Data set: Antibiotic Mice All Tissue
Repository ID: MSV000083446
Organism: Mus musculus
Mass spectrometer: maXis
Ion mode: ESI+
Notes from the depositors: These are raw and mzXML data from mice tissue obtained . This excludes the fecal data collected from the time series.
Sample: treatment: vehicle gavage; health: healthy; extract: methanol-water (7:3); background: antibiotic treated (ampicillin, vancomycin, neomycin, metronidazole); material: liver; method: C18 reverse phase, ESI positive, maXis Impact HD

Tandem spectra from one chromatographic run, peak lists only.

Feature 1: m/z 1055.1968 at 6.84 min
1044.698|22 1043.697|45 545.332|8 544.335|19 523.361|15 522.357|100 485.266|6 243.117|6 184.074|7 104.107|18

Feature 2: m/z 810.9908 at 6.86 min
808.591|8 737.188|6 679.370|6 544.338|11 523.360|10 522.354|38 184.073|100 136.071|5 118.081|5 104.106|27

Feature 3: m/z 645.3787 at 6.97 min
561.339|8 560.333|15 342.307|27 341.305|100 220.037|13 206.105|8 188.092|44 152.072|13 140.069|14 122.059|15

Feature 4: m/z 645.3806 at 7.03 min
560.336|26 542.328|10 343.303|10 342.310|35 341.307|100 294.074|18 206.104|13 188.091|70 152.071|17 122.059|14

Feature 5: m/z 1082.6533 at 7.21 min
483.326|27 483.254|4 482.322|100 465.320|3 464.313|17 421.272|4 342.312|5 341.304|27 310.308|3 216.058|4

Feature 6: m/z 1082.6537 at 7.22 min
524.378|9 484.334|9 483.336|26 482.324|100 465.313|13 464.320|21 421.266|10 342.307|14 341.300|24 104.107|10

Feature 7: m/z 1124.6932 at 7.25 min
546.346|5 526.362|6 526.313|13 525.374|41 524.368|100 524.290|5 508.300|8 506.357|5 341.302|9 184.073|80

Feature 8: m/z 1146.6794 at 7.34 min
548.344|5 547.358|42 546.354|100 526.370|8 525.374|13 525.346|8 524.371|49 488.298|7 487.278|6 104.107|33

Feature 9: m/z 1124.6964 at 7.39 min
1121.673|2 546.348|5 526.374|4 526.330|2 525.373|39 525.267|3 524.368|100 184.074|6 104.106|10

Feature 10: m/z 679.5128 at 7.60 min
521.103|5 353.255|5 352.252|14 351.247|100 351.159|7 307.961|5 261.114|6 184.075|12

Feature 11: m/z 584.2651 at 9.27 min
569.237|3 300.145|12 299.138|100 287.130|8 286.131|27 271.140|3 269.109|5 268.119|4 227.114|8 211.091|5

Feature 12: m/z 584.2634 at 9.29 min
584.265|5 300.141|15 299.139|100 287.133|7 286.131|34 271.147|3 271.108|5 269.107|3 227.117|8 211.086|2
